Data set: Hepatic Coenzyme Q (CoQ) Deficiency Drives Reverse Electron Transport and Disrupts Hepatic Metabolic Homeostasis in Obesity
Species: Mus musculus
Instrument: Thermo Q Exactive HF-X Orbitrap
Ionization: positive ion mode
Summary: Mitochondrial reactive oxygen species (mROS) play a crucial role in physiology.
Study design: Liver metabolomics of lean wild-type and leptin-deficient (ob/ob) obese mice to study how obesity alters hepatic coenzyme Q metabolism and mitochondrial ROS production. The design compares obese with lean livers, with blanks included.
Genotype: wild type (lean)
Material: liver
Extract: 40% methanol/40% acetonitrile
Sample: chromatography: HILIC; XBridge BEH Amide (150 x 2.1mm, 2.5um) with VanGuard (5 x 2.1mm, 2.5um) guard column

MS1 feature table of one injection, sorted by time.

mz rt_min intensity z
336.153 10.33 1.6e4 -
226.211 10.35 5.2e4 -
278.938 10.35 2.2e4 -
393.298 10.38 5.9e4 -
413.266 10.38 5.7e4 -
165.139 10.38 5.2e4 -
226.905 10.38 2.5e4 -
405.009 10.38 1.7e4 -
233.150 10.40 1.5e5 -
242.907 10.40 2.2e4 -
144.102 10.42 2.3e4 -
371.163 10.49 2.5e4 -
145.015 10.51 2.5e4 -
221.090 10.51 1.8e4 -
393.210 10.51 1.7e4 -
335.125 10.56 6.6e4 -
265.116 10.59 6.1e4 -
330.137 10.59 4.0e4 -
333.058 10.59 2.6e4 -
302.206 10.59 1.9e4 -
276.940 10.61 7.5e4 -
655.170 10.61 2.9e4 -
157.084 10.61 2.4e4 -
220.181 10.61 1.9e4 -
389.132 10.64 4.5e4 -
179.126 10.66 2.0e4 -
261.037 10.66 1.5e4 -
164.074 10.68 2.0e5 -
102.056 10.71 1.6e5 -
149.129 10.71 2.0e4 -
196.181 10.71 1.8e4 -
126.092 10.71 1.5e4 -
144.063 10.73 2.8e4 -
178.142 10.73 1.7e4 -
274.910 10.75 7.0e4 -
191.154 10.75 5.0e4 -
251.056 10.75 2.8e4 -
122.097 10.75 2.0e4 -
215.126 10.75 1.7e4 -
402.883 10.75 1.6e4 -
320.079 10.78 1.8e4 -
233.079 10.82 4.9e4 -
298.097 10.82 4.5e4 -
400.142 10.82 1.9e4 -
250.094 10.84 8.1e4 -
195.073 10.84 2.0e4 -
133.080 10.84 1.5e4 -
351.099 10.87 1.9e4 -
250.949 10.92 2.2e4 -
416.868 10.94 1.7e4 -
144.928 10.97 5.9e4 -
249.064 11.01 3.2e4 -
193.131 11.01 1.5e4 -
334.865 11.04 2.1e4 -
179.036 11.04 1.9e4 -
340.882 11.06 2.4e4 -
145.015 11.06 2.3e4 -
345.078 11.08 4.7e4 -
144.951 11.10 2.3e4 -
234.918 11.13 1.7e5 -
327.597 11.13 2.6e4 -
352.223 11.13 2.0e4 -
189.053 11.13 1.8e4 -
152.949 11.13 1.5e4 -
168.946 11.23 9.6e4 -
129.053 11.23 4.6e4 -
318.900 11.25 2.7e4 -
226.988 11.25 1.8e4 -
744.084 11.27 5.4e4 1
252.940 11.27 1.9e4 -
131.962 11.34 1.6e5 -
174.082 11.34 7.1e4 -
250.892 11.37 1.8e4 -
221.090 11.42 1.5e4 -
294.000 11.44 1.5e4 -
223.097 11.47 1.5e4 -
357.123 11.51 4.3e4 -
211.192 11.51 2.0e4 -
266.173 11.51 1.5e4 -
272.018 11.54 9.2e4 -
180.150 11.54 1.7e4 -
318.203 11.54 1.6e4 -
508.004 11.56 2.9e4 -
261.110 11.56 2.7e4 -
250.942 11.56 1.9e4 -
94.066 11.59 1.6e4 -
232.170 11.59 1.5e4 -
317.115 11.59 1.5e4 -
194.079 11.71 3.2e4 -
425.044 11.80 2.5e4 -
219.186 11.80 1.5e4 -
138.111 11.83 3.0e4 -
316.188 11.90 2.3e4 -
394.301 11.92 1.6e4 -
97.992 12.00 1.8e5 -
274.013 12.02 4.1e4 -
246.181 12.02 1.5e4 -
375.224 12.07 3.0e4 -
268.893 12.12 7.0e4 -
296.918 12.16 1.7e4 -
